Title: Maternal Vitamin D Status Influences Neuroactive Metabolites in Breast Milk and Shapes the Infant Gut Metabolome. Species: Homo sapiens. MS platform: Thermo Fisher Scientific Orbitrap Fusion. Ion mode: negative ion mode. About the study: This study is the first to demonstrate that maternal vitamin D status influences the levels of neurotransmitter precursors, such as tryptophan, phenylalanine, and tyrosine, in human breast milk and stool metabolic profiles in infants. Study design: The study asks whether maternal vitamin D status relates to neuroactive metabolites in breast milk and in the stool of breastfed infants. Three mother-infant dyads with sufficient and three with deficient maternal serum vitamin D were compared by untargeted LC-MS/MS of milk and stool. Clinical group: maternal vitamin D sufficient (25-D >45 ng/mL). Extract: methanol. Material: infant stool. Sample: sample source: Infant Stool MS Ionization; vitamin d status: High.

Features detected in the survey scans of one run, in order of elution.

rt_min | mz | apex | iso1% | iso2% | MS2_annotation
10.18 | 158.0823 | 1.6e5 | - | - |
10.30 | 116.9285 | 2.6e5 | - | - |
10.33 | 158.0823 | 1.4e5 | - | - |
10.39 | 116.9285 | 2.8e5 | - | - |
10.43 | 116.9284 | 2.7e5 | - | - |
10.43 | 158.0823 | 1.6e5 | - | - |
10.56 | 116.9285 | 2.6e5 | - | - |
10.56 | 158.0823 | 1.5e5 | - | - |
10.60 | 116.9285 | 2.4e5 | - | - |
10.63 | 158.0823 | 1.6e5 | - | - |
10.66 | 158.0823 | 1.4e5 | - | - |
10.68 | 359.1392 | 1.3e5 | 16 | - |
10.69 | 313.1339 | 3.2e6 | 13 | 4 |
10.71 | 116.9285 | 2.6e5 | - | - |
10.72 | 165.0418 | 6.3e5 | 7 | 1 |
10.74 | 158.0823 | 1.5e5 | - | - |
10.86 | 116.9285 | 2.9e5 | - | - |
10.89 | 158.0823 | 1.5e5 | - | - |
10.96 | 116.9284 | 3.0e5 | - | - |
10.98 | 158.0823 | 1.5e5 | - | - |
10.99 | 287.0885 | 2.4e5 | 13 | - |
10.99 | 241.0830 | 1.3e5 | 11 | 5 |
11.14 | 158.0823 | 1.6e5 | - | - |
11.18 | 284.0710 | 1.4e5 | - | - |
11.20 | 116.9284 | 3.0e5 | - | - |
11.26 | 158.0823 | 2.9e5 | 8 | - |
11.30 | 116.9285 | 3.2e5 | - | - |
11.38 | 116.9285 | 3.1e5 | - | - |
11.42 | 116.9284 | 3.3e5 | - | - |
11.42 | 207.9312 | 1.3e5 | - | - |
11.47 | 116.9285 | 3.0e5 | - | - |
11.48 | 284.0710 | 2.5e5 | 11 | 4 |
11.52 | 218.1034 | 1.3e6 | 10 | 1 |
11.58 | 116.9284 | 3.2e5 | - | - |
11.63 | 203.0825 | 2.0e6 | 12 | 1 |
11.68 | 158.0822 | 1.5e5 | - | - |
11.70 | 254.0704 | 2.5e5 | 11 | 5 |
11.70 | 207.9311 | 1.3e5 | - | - |
11.71 | 116.9284 | 3.4e5 | - | - |
11.75 | 145.9307 | 1.4e5 | - | - |
11.81 | 145.9307 | 1.3e5 | - | - |
11.82 | 158.0823 | 1.5e5 | - | - |
11.86 | 158.0823 | 1.5e5 | - | - |
11.90 | 116.9285 | 3.4e5 | - | - |
11.92 | 195.0524 | 3.3e5 | 8 | 1 |
11.95 | 145.9307 | 1.5e5 | - | - |
11.96 | 207.9312 | 1.5e5 | - | - |
11.97 | 116.9285 | 3.3e5 | - | - |
12.02 | 116.9285 | 3.4e5 | - | - |
12.02 | 352.8532 | 1.3e5 | - | - |
12.05 | 158.0823 | 1.5e5 | - | - |
12.07 | 116.9284 | 3.5e5 | - | - |
12.07 | 324.0227 | 2.4e5 | - | - |
12.07 | 273.1093 | 1.7e5 | - | - |
12.07 | 207.9311 | 1.3e5 | - | - |
12.09 | 145.9307 | 1.4e5 | - | - |
12.12 | 117.0556 | 1.4e6 | - | - |
12.13 | 116.9285 | 3.4e5 | - | - |
12.15 | 145.0506 | 1.8e5 | - | - | C6H9O4-
12.18 | 259.1300 | 1.9e5 | 12 | - |
12.19 | 261.9782 | 2.2e5 | 8 | - |
12.19 | 288.0301 | 1.8e5 | 13 | - |
12.20 | 117.0556 | 2.4e6 | 6 | 1 | C5H9O3-
12.20 | 158.0823 | 1.4e5 | - | - |
12.22 | 145.0506 | 2.2e5 | - | - | C6H9O4-
12.22 | 149.0277 | 1.4e5 | - | - |
12.24 | 117.0557 | 1.7e6 | - | - | C5H9O3-
12.25 | 145.9307 | 1.3e5 | 3 | - |
12.26 | 116.9285 | 3.6e5 | - | - |
12.27 | 145.0506 | 2.3e5 | 8 | - | C6H9O4-
12.28 | 181.0506 | 9.7e5 | - | - |
12.30 | 149.0277 | 3.0e5 | 6 | 5 |
12.30 | 158.0823 | 1.4e5 | - | - |
12.30 | 117.0557 | 5.6e5 | - | - |
12.36 | 117.0556 | 2.4e5 | - | - |
12.40 | 181.0507 | 1.4e7 | 10 | 1 |
12.40 | 163.0401 | 3.0e5 | 10 | - | C9H7O3-
12.40 | 135.0451 | 2.5e5 | 9 | - | C8H7O2-
12.41 | 363.1082 | 8.5e5 | 19 | 2 |
12.41 | 416.0199 | 1.8e5 | 18 | 3 |
12.42 | 325.9728 | 3.8e5 | 11 | - |
12.42 | 116.9285 | 3.0e5 | - | - |
12.50 | 116.9285 | 3.8e5 | - | - |
12.55 | 222.0772 | 1.7e5 | 11 | - |
12.60 | 145.9307 | 1.5e5 | - | - |
12.61 | 158.0823 | 1.1e6 | 8 | - |
12.63 | 116.9285 | 3.9e5 | - | - |
12.70 | 352.8532 | 1.3e5 | 6 | - |
12.72 | 190.0543 | 2.6e5 | 9 | 6 |
12.73 | 235.9261 | 1.0e6 | 2 | - |
12.74 | 116.9285 | 4.0e5 | - | - |
12.76 | 145.9308 | 1.6e5 | 3 | - |
12.77 | 207.9312 | 1.6e5 | - | - |
12.80 | 116.9285 | 3.7e5 | - | - |
12.83 | 145.9308 | 1.6e5 | - | - |
12.89 | 116.9285 | 4.0e5 | - | - |
12.92 | 615.2965 | 8.4e5 | 34 | 5 |
13.01 | 116.9285 | 3.9e5 | - | - |
13.01 | 175.0612 | 1.7e5 | 8 | - | C7H11O5-
13.03 | 300.0658 | 1.1e6 | 12 | 5 |
13.04 | 116.9285 | 3.6e5 | - | - |
13.07 | 145.9308 | 1.5e5 | - | - |
13.17 | 116.9284 | 4.1e5 | - | - |
13.17 | 158.0823 | 1.6e5 | - | - |
13.21 | 145.9307 | 1.6e5 | - | - |
13.22 | 427.2335 | 1.4e5 | 23 | 4 |
13.24 | 158.0823 | 1.7e5 | - | - |
13.24 | 207.9311 | 1.5e5 | - | - |
13.25 | 116.9285 | 4.0e5 | - | - |
13.28 | 263.1038 | 1.4e5 | 14 | - |
13.29 | 377.1351 | 1.3e5 | 20 | - |
13.30 | 145.9308 | 1.5e5 | - | - |
13.32 | 158.0823 | 1.6e5 | - | - |
13.36 | 568.3486 | 2.8e5 | 35 | 7 |
13.38 | 207.9311 | 1.4e5 | - | - |
13.42 | 145.9307 | 1.4e5 | - | - |
13.46 | 145.9307 | 1.4e5 | - | - |
13.47 | 158.0823 | 1.7e5 | - | - |
13.48 | 116.9284 | 3.9e5 | - | - |
13.49 | 232.1191 | 1.1e6 | 11 | 1 | C10H18NO5-
13.53 | 116.9285 | 4.0e5 | - | - |
13.57 | 207.9311 | 1.3e5 | - | - |
13.58 | 145.9307 | 1.5e5 | - | - |
13.58 | 116.9285 | 4.0e5 | - | - |
13.61 | 168.9894 | 6.6e5 | - | - |
13.63 | 116.9285 | 3.7e5 | - | - |
13.66 | 321.1452 | 7.4e5 | 18 | 1 |
13.66 | 172.0979 | 1.7e5 | - | - |
13.70 | 116.9285 | 3.5e5 | - | - |
13.72 | 131.0713 | 1.2e6 | - | - |
13.72 | 172.0979 | 2.6e5 | 9 | - |
13.75 | 158.0823 | 1.6e6 | 8 | 1 | C7H12NO3-
13.75 | 116.9285 | 3.3e5 | - | - |
13.78 | 591.3089 | 2.7e5 | 14 | - |
13.78 | 132.0746 | 1.8e5 | - | - |
13.81 | 589.3027 | 3.7e6 | 38 | - |
13.83 | 116.9284 | 3.1e5 | - | - |
13.87 | 131.0713 | 7.3e6 | 7 | 1 | C6H11O3-
13.91 | 131.0713 | 8.2e6 | 7 | - | C6H11O3-
13.92 | 316.0611 | 3.0e5 | 13 | - |
13.92 | 275.9937 | 2.6e5 | 8 | - |
13.94 | 121.0294 | 7.5e5 | 8 | - |
13.94 | 172.0979 | 3.5e5 | 9 | - | C8H14NO3-
13.94 | 116.9285 | 3.3e5 | - | - |
14.02 | 173.0819 | 3.4e5 | 9 | - |
14.09 | 317.1140 | 1.3e5 | 18 | - |
14.12 | 183.0663 | 9.8e5 | 10 | - |
14.12 | 305.1505 | 2.6e5 | 16 | - |
14.15 | 168.9893 | 6.8e5 | - | - |
14.16 | 455.1683 | 2.6e5 | - | - |
14.18 | 190.9284 | 6.1e5 | 3 | 7 |
14.18 | 146.9386 | 3.7e5 | 2 | 2 |
14.18 | 336.8584 | 2.9e5 | - | - |
14.18 | 307.8558 | 1.8e5 | - | - |
14.22 | 264.0878 | 1.4e5 | 14 | - |
14.24 | 116.9285 | 3.9e5 | - | - |
14.24 | 145.9307 | 1.3e5 | - | - |
14.30 | 319.1296 | 2.3e5 | 20 | - |
14.39 | 206.0822 | 2.6e5 | 14 | - |
14.42 | 147.0451 | 3.8e5 | 10 | - |
14.46 | 309.9780 | 2.5e5 | 11 | - |
14.47 | 165.0557 | 7.5e6 | 10 | 1 | C9H9O3-
14.48 | 147.0451 | 4.8e5 | 10 | - | C9H7O2-
14.48 | 119.0501 | 1.6e5 | 10 | - |
14.54 | 158.0822 | 1.5e5 | - | - |
14.58 | 171.0662 | 1.3e5 | - | - |
14.60 | 116.9284 | 3.5e5 | - | - |
14.61 | 409.1398 | 3.5e5 | 26 | 3 |
14.61 | 348.9883 | 2.2e5 | 11 | - |
14.61 | 319.1294 | 1.4e5 | - | - |
14.62 | 204.0663 | 7.8e6 | 12 | 1 |
14.62 | 171.0661 | 1.5e5 | 8 | - |
14.70 | 116.9285 | 3.4e5 | - | - |
14.70 | 165.0556 | 1.5e5 | - | - |
14.73 | 511.2846 | 1.6e5 | 31 | 6 |
14.79 | 158.0822 | 1.6e5 | - | - |
14.82 | 116.9284 | 3.7e5 | - | - |
14.85 | 116.9284 | 3.6e5 | - | - |
14.90 | 187.0976 | 6.6e5 | 11 | - | Azelaic acid, C9H16O4 [M-H]-
14.92 | 116.9285 | 3.7e5 | - | - |
14.96 | 158.0823 | 1.5e5 | - | - |
14.98 | 131.0713 | 1.6e5 | - | - |
15.00 | 158.0823 | 1.5e5 | - | - |
15.07 | 158.0823 | 1.5e5 | - | - |
15.12 | 269.1032 | 1.3e5 | 13 | - |
15.13 | 129.0557 | 2.1e5 | - | - |
15.14 | 144.0454 | 8.9e5 | - | - |
15.16 | 129.0557 | 2.6e5 | - | - |
15.17 | 317.1504 | 1.1e6 | 19 | 1 |
15.17 | 144.0455 | 1.4e6 | 9 | - | C9H6NO-
15.23 | 129.0557 | 3.6e5 | - | - |
15.26 | 129.0557 | 3.6e5 | - | - |
15.26 | 467.2649 | 2.1e5 | 32 | - |
15.32 | 129.0557 | 3.1e5 | - | - |
15.50 | 469.2806 | 1.4e6 | 28 | 5 | C25H41O8-
15.50 | 423.2750 | 3.9e5 | 28 | 4 |
15.51 | 587.2870 | 5.1e5 | 35 | 6 |
15.53 | 129.0557 | 2.6e5 | - | - |
15.57 | 181.9917 | 3.6e5 | - | - |
15.63 | 129.0557 | 4.8e5 | - | - | C6H9O3-
